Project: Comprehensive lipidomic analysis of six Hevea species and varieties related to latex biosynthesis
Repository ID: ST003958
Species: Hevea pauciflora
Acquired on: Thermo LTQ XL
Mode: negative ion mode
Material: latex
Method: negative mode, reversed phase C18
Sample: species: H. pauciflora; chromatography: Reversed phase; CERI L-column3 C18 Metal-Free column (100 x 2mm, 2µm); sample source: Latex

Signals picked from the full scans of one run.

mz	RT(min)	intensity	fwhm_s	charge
233.2	13.84	6.4e3	33	-
1106.1	13.84	3.2e3	208	-
638.2	13.87	2.9e3	25	-
543.1	13.91	7.1e3	107	-
443.2	14.02	6.6e3	10	-
642.1	14.02	3.4e3	85	-
789.2	14.14	3.7e3	57	-
713.2	14.17	2.4e4	169	-
1146.0	14.25	2.7e3	38	-
783.5	14.30	3.2e3	12	-
477.2	14.33	3.2e3	87	-
880.4	14.37	2.4e3	13	-
662.5	14.43	6.6e3	16	-
987.6	14.43	4.9e3	11	-
486.3	14.43	2.5e3	12	-
697.5	14.44	3.0e3	13	-
663.5	14.49	3.0e3	11	-
503.1	14.63	2.2e3	12	-
685.2	14.64	4.0e3	167	-
249.1	14.74	1.6e4	116	-
233.2	14.74	6.9e3	29	-
485.3	14.74	4.1e3	66	-
502.1	14.77	4.8e3	87	-
1262.7	14.81	2.4e3	42	-
961.6	14.86	2.5e4	13	1
915.6	14.86	1.6e4	15	1
951.6	14.86	1.1e4	13	-
978.6	14.86	1.1e4	13	1
953.6	14.86	3.6e3	13	-
621.4	14.93	5.3e3	13	-
517.1	15.00	3.7e3	44	-
714.2	15.06	1.2e4	272	-
790.2	15.06	3.0e3	32	-
638.2	15.10	2.5e3	25	-
501.1	15.24	1.2e4	227	-
641.1	15.31	8.1e3	211	-
715.2	15.45	4.7e3	71	-
790.2	15.46	4.1e3	34	-
642.1	15.48	4.3e3	75	-
503.1	15.48	2.4e3	16	-
529.1	15.51	2.1e3	18	-
1106.1	15.54	3.1e3	570	-
250.1	15.56	2.7e3	32	-
233.2	15.59	7.6e3	79	-
485.3	15.60	4.4e3	41	-
1041.6	15.68	3.4e4	15	1
594.2	15.68	4.6e3	105	-
1058.6	15.68	4.4e3	14	-
517.1	15.68	2.5e3	23	-
1031.6	15.75	4.9e3	12	-
1109.6	15.75	4.8e3	14	-
831.5	15.86	9.2e3	12	1
857.5	15.99	6.9e3	13	1
693.4	15.99	5.1e3	25	-
543.1	16.05	5.7e3	79	-
697.4	16.12	4.1e3	19	-
1013.6	16.18	4.3e3	10	1
593.2	16.24	9.6e3	195	-
502.1	16.24	4.9e3	38	-
643.4	16.25	3.5e3	25	-
715.2	16.25	3.0e3	101	-
1129.3	16.31	7.2e3	103	-
485.3	16.31	4.2e3	15	-
723.5	16.36	1.1e4	21	1
758.5	16.36	3.0e3	13	-
249.1	16.40	1.6e4	258	1
791.5	16.46	4.0e3	15	-
1135.7	16.48	6.5e3	10	1
881.2	16.48	2.7e3	37	-
669.4	16.50	6.7e3	32	1
594.2	16.53	4.3e3	48	-
1122.3	16.53	3.0e3	238	-
1119.7	16.56	7.9e3	9	1
425.1	16.56	4.2e3	110	-
833.5	16.66	4.3e4	17	1
517.1	16.66	2.6e3	14	-
985.6	16.71	5.2e3	15	1
881.2	16.71	2.7e3	30	-
859.5	16.85	1.6e4	16	1
1190.8	16.85	3.4e3	14	-
250.2	16.85	2.4e3	35	-
695.5	16.90	2.8e4	25	1
383.4	16.93	5.5e3	16	-
763.5	16.93	4.4e3	21	-
1146.0	17.03	2.8e3	116	-
585.3	17.11	1.8e4	19	1
1015.6	17.11	6.2e3	13	-
767.5	17.18	3.6e3	16	-
881.2	17.18	2.3e3	24	-
544.1	17.18	1.6e3	18	-
725.5	17.29	9.5e3	21	1
1129.3	17.29	6.8e3	129	-
793.5	17.29	2.8e3	15	-
1254.8	17.36	2.2e4	15	1
961.6	17.36	1.9e4	17	1
1227.7	17.36	1.6e4	15	-
915.6	17.36	1.4e4	15	1
1229.7	17.36	9.7e3	12	-
1191.8	17.36	8.1e3	17	1
1262.7	17.36	2.1e3	74	-
645.4	17.43	5.1e3	18	-
671.5	17.60	2.1e4	31	1
987.6	17.60	1.7e4	14	1
835.5	17.60	1.5e4	14	-
739.5	17.67	2.7e3	44	-
697.5	17.81	5.7e4	13	1
786.6	17.81	1.3e4	17	1
765.5	17.81	8.5e3	26	1
776.5	17.81	7.1e3	13	-
803.6	17.81	6.9e3	17	-
793.5	17.81	3.7e3	23	-
760.5	17.87	2.6e3	20	-
425.1	17.95	4.0e3	116	-
861.5	18.00	3.1e4	15	1
881.2	18.17	3.2e3	50	-
1017.6	18.26	8.4e3	16	-
594.2	18.29	5.5e3	110	-
517.1	18.29	3.6e3	81	-
963.6	18.39	1.0e4	18	1
642.1	18.39	3.0e3	89	-
1173.8	18.53	2.0e4	16	1
795.5	18.53	3.7e3	64	-
673.5	18.60	1.8e4	12	1
250.2	18.60	2.8e3	116	-
1122.3	18.60	2.2e3	31	-
1175.8	18.73	1.6e5	17	1
1221.8	18.73	1.3e5	17	1
1211.8	18.73	5.3e4	12	1
1238.8	18.73	4.9e4	12	1
989.6	18.73	4.1e4	17	1
979.6	18.73	8.6e3	17	-
1146.0	18.73	2.8e3	158	-
758.5	18.73	2.7e3	44	-
699.5	18.94	5.6e4	37	1
767.5	18.94	9.8e3	37	1
784.5	18.94	5.7e3	26	-
757.5	18.94	4.0e3	20	-
762.5	19.07	3.3e3	30	-
697.5	19.53	4.2e3	24	-
991.7	19.65	2.3e4	15	1
1008.6	19.65	4.3e3	15	-
701.5	19.93	2.8e4	29	1
860.6	19.98	7.5e3	13	1
786.5	19.98	2.5e3	21	-
759.5	19.98	2.0e3	15	-
790.2	20.01	1.2e4	84	-
882.2	20.01	3.3e3	54	-
769.5	20.04	4.5e3	32	-
1122.3	20.14	3.0e3	116	-
1129.3	20.21	7.5e3	371	-
715.2	20.21	3.0e3	43	-
250.2	20.21	2.9e3	92	-
1059.7	20.28	5.7e3	19	1
502.1	20.50	5.4e3	106	-
642.1	20.50	2.6e3	42	-
485.3	20.53	5.2e3	87	-
874.7	20.53	4.3e3	14	-
517.1	20.73	2.7e3	65	-
882.2	20.80	3.6e3	47	-
695.5	20.83	4.5e3	18	-
790.2	20.90	1.1e4	48	-
233.2	20.90	7.4e3	88	-
305.0	20.90	2.0e3	20	-
219.8	20.95	1.7e3	47	-
686.2	21.03	2.0e3	24	-
888.7	21.10	1.5e4	18	1
842.7	21.10	5.4e3	12	-
878.6	21.17	1.1e4	16	1
905.7	21.17	7.9e3	16	-
806.2	21.17	5.2e3	189	-
593.2	21.24	1.2e4	353	-
641.1	21.30	7.6e3	190	-
250.2	21.30	3.9e3	32	-
1331.8	21.37	8.1e3	15	1
737.6	21.49	4.9e3	17	-
870.7	21.58	5.2e3	17	-
425.1	21.58	4.9e3	151	-
902.7	21.70	3.6e3	12	-
790.2	21.75	1.4e4	121	-
250.2	21.75	2.7e3	27	-
1303.8	21.79	6.7e3	11	1
1122.3	21.80	2.4e3	55	-
503.1	21.85	2.4e3	26	-
952.7	21.95	6.8e3	16	1
735.2	21.95	2.6e3	34	-
250.2	22.00	2.7e3	26	-
791.2	22.07	4.7e3	104	-
642.1	22.07	2.2e3	41	-
1001.3	22.12	3.0e3	36	-
531.0	22.12	2.1e3	21	-
685.2	22.16	4.1e3	126	-
638.1	22.16	3.2e3	31	-
233.2	22.19	6.9e3	135	-
295.0	22.19	2.5e3	31	-
916.7	22.24	4.3e3	13	-
1275.8	22.24	2.2e3	13	-
502.1	22.31	5.1e3	87	-
715.2	22.31	3.5e3	106	-
250.2	22.31	3.0e3	28	-
924.7	22.43	1.0e4	15	-
911.7	22.50	1.5e4	16	1
501.1	22.50	1.2e4	556	-
1305.8	22.50	6.6e3	16	1
718.6	22.78	7.0e3	14	-
728.6	22.78	5.5e3	18	-
1277.8	22.95	5.9e3	23	1
735.2	22.95	2.5e3	47	-
883.7	23.02	2.3e4	19	1
900.7	23.02	8.5e3	17	-
873.6	23.02	8.4e3	17	-
485.3	23.02	6.4e3	69	-
1262.7	23.02	2.1e3	82	-
917.7	23.09	4.5e3	21	-
926.7	23.15	1.4e4	25	1
944.7	23.15	4.8e3	19	-
916.7	23.15	3.2e3	25	-
1307.9	23.22	8.1e3	17	1
1249.9	23.29	3.8e3	21	-
517.1	23.34	4.4e3	100	-
543.1	23.34	4.3e3	175	-
1146.0	23.34	2.8e3	13	-
925.2	23.41	3.0e3	54	-
249.1	23.51	1.7e4	310	-
859.7	23.58	2.7e4	17	1
849.6	23.58	9.5e3	17	-
503.1	23.58	3.3e3	46	-
295.0	23.58	2.0e3	27	-
581.0	23.65	2.1e3	23	-
885.7	23.71	4.4e4	21	1
875.7	23.71	1.3e4	21	1
1077.3	23.71	3.0e3	25	-
1279.9	23.78	1.4e4	21	1
902.7	23.78	5.4e3	16	-
202.0	23.85	1.3e3	35	-
1225.9	23.92	7.3e3	16	1
250.1	23.92	4.5e3	105	-
928.7	23.99	3.5e4	17	1
945.7	23.99	1.3e4	12	1
918.7	23.99	7.1e3	17	-
305.1	23.99	2.1e3	40	-
1251.9	24.06	1.1e4	25	1
1001.3	24.13	3.9e3	113	1
641.1	24.20	6.7e3	285	-
219.8	24.20	1.9e3	22	-
295.0	24.38	1.7e3	22	-
1281.9	24.42	8.4e3	18	1
1031.8	24.42	4.6e3	14	1
1057.8	24.45	8.3e3	23	1
1146.0	24.50	2.8e3	146	-
887.7	24.57	1.1e5	15	1
877.7	24.57	3.2e4	15	1
1227.9	24.57	8.0e3	20	1
233.2	24.57	6.9e3	217	-
1262.7	24.57	2.2e3	59	-
1253.9	24.71	1.9e4	19	1
1270.9	24.71	3.4e3	16	-
956.8	24.94	3.6e3	9	-
729.2	24.94	2.1e3	45	-
1001.3	24.99	3.7e3	52	-
1033.8	25.06	5.7e3	12	1
1052.8	25.06	4.5e3	12	1
715.2	25.15	3.3e3	139	-
1117.8	25.15	1.7e3	20	-
1059.8	25.18	8.6e3	20	1
1229.9	25.25	5.3e3	22	-
791.2	25.25	4.3e3	180	-
250.1	25.32	2.1e3	34	-
1255.9	25.38	1.9e4	21	1
1246.9	25.38	3.8e3	22	-
915.7	25.45	1.2e4	18	-
1122.3	25.45	3.2e3	197	-
807.2	25.52	2.6e3	94	-
485.3	25.55	8.0e3	82	-
261.9	25.55	2.4e3	67	-
791.2	25.62	4.0e3	46	-
1002.3	25.72	3.2e3	33	-
638.2	25.78	2.8e3	41	-
581.0	25.78	2.7e3	27	-
1061.8	25.81	4.5e3	17	-
685.2	25.82	4.0e3	196	-
250.1	25.82	2.6e3	30	-
1257.9	25.91	8.7e3	13	1
926.2	25.91	2.5e3	42	-
883.2	25.98	2.5e3	19	-
1274.9	25.98	2.3e3	14	-
249.1	26.08	1.6e4	26	1
295.0	26.08	2.0e3	18	-
543.1	26.28	4.0e3	88	-
1106.1	26.33	2.8e3	234	-
1163.1	26.38	1.8e3	32	-
503.1	26.41	2.4e3	38	-
593.2	26.74	1.3e4	306	-
219.8	26.74	2.7e3	84	-
221.8	26.74	2.6e3	41	-
729.2	26.74	2.1e3	49	-
250.2	26.80	3.2e3	107	-
581.0	26.87	2.5e3	76	-
711.2	26.94	1.7e3	29	-
715.2	27.16	5.2e3	27	-
250.2	27.16	2.8e3	32	-
531.0	27.16	2.5e3	127	-
517.1	27.33	4.2e3	35	-
638.2	27.33	3.3e3	76	-
1001.3	27.40	5.3e3	138	-
1262.7	27.40	2.6e3	68	-
1146.0	27.40	2.6e3	97	-
543.1	27.61	3.4e3	56	-
790.2	27.75	1.6e4	308	-
852.2	27.81	2.7e3	70	-
249.6	27.81	1.5e3	33	-
1262.7	27.95	2.1e3	29	-
503.1	28.16	2.3e3	41	-
791.2	28.22	5.9e3	158	-
944.2	28.22	3.6e3	94	-
501.1	28.29	1.1e4	231	-
233.2	28.43	5.4e3	66	-
425.1	28.43	5.3e3	152	-
263.9	28.43	2.9e3	104	-
1129.3	28.50	7.8e3	352	-
1106.1	28.57	2.6e3	210	-
486.3	28.64	5.0e3	137	-
249.1	28.71	1.6e4	213	-
715.2	28.71	4.3e3	176	-
502.1	28.71	3.6e3	86	-
686.2	28.71	2.3e3	41	-
1146.0	28.77	1.9e3	53	-
1064.3	28.91	2.8e3	37	-
806.2	29.05	9.7e3	172	-
250.1	29.05	3.5e3	37	-
305.1	29.05	2.6e3	33	-
883.2	29.12	5.0e3	106	-
543.1	29.12	3.4e3	110	-
502.1	29.19	4.6e3	110	-
792.2	29.19	2.3e3	88	-
713.2	29.33	3.4e4	285	-
806.2	29.38	1.0e4	22	1
638.2	29.38	3.2e3	30	-
261.9	29.55	4.4e3	71	-
1146.0	29.69	2.3e3	29	-
926.2	29.76	4.9e3	154	-
263.9	29.76	2.9e3	64	-
805.2	29.83	1.8e4	330	1
226.9	29.83	5.0e3	46	-
581.0	29.83	2.8e3	46	-
1262.7	29.83	2.2e3	109	-
789.2	29.90	4.4e4	621	1
881.2	29.90	2.6e4	195	1
593.2	29.90	1.9e4	174	1
714.2	29.90	1.8e4	252	-
485.3	29.90	1.6e4	166	-
1077.3	29.90	6.9e3	211	-
685.2	29.90	5.9e3	288	-
517.1	29.90	4.2e3	196	-
1003.3	29.90	3.5e3	150	-
481.0	29.90	3.4e3	96	-
631.0	29.90	2.9e3	45	-
503.1	29.90	2.9e3	83	-
852.2	29.96	2.3e3	25	-
1001.3	30.10	9.6e3	193	-
944.2	30.10	3.0e3	41	-
897.2	30.10	2.4e3	56	-
1078.3	30.17	4.9e3	191	-
261.9	30.17	3.5e3	21	-
250.2	30.17	3.2e3	48	-
925.2	30.24	6.8e3	196	-
883.2	30.24	4.6e3	105	-
1002.3	30.31	8.4e3	113	-
233.2	30.38	7.1e3	173	-
261.9	30.45	5.1e3	27	-
425.1	30.45	5.1e3	91	-
637.1	30.58	6.7e3	89	-
221.8	30.58	1.8e3	31	-
1078.3	30.82	3.6e3	29	-
714.2	31.01	6.9e3	21	-
502.1	31.06	4.2e3	59	-
249.1	31.11	1.3e4	23	-
517.1	31.14	2.3e3	21	-
334.0	31.19	2.6e3	27	-
1122.3	31.29	2.2e3	88	-
316.9	31.31	8.3e3	29	-
384.9	31.31	4.6e3	19	-
1146.0	31.31	2.5e3	36	-
306.9	31.31	2.4e3	11	-
250.1	31.31	1.8e3	11	-
593.2	31.35	9.4e3	20	-
238.9	31.38	2.0e3	23	-
306.9	31.46	2.5e3	8	-
316.6	31.46	1.3e3	13	-
1129.3	31.53	7.7e3	108	-
713.2	31.54	5.1e3	20	-
543.0	31.54	4.5e3	41	-
1146.0	31.56	2.0e3	6	-
1122.3	31.62	2.2e3	20	-
881.2	31.70	3.2e3	6	-
593.2	31.71	5.8e3	8	-
501.1	31.77	9.9e3	48	-
641.1	31.79	6.8e3	48	-
593.2	31.84	6.4e3	15	-
642.1	31.86	2.1e3	10	-
316.9	31.89	2.1e3	5	-
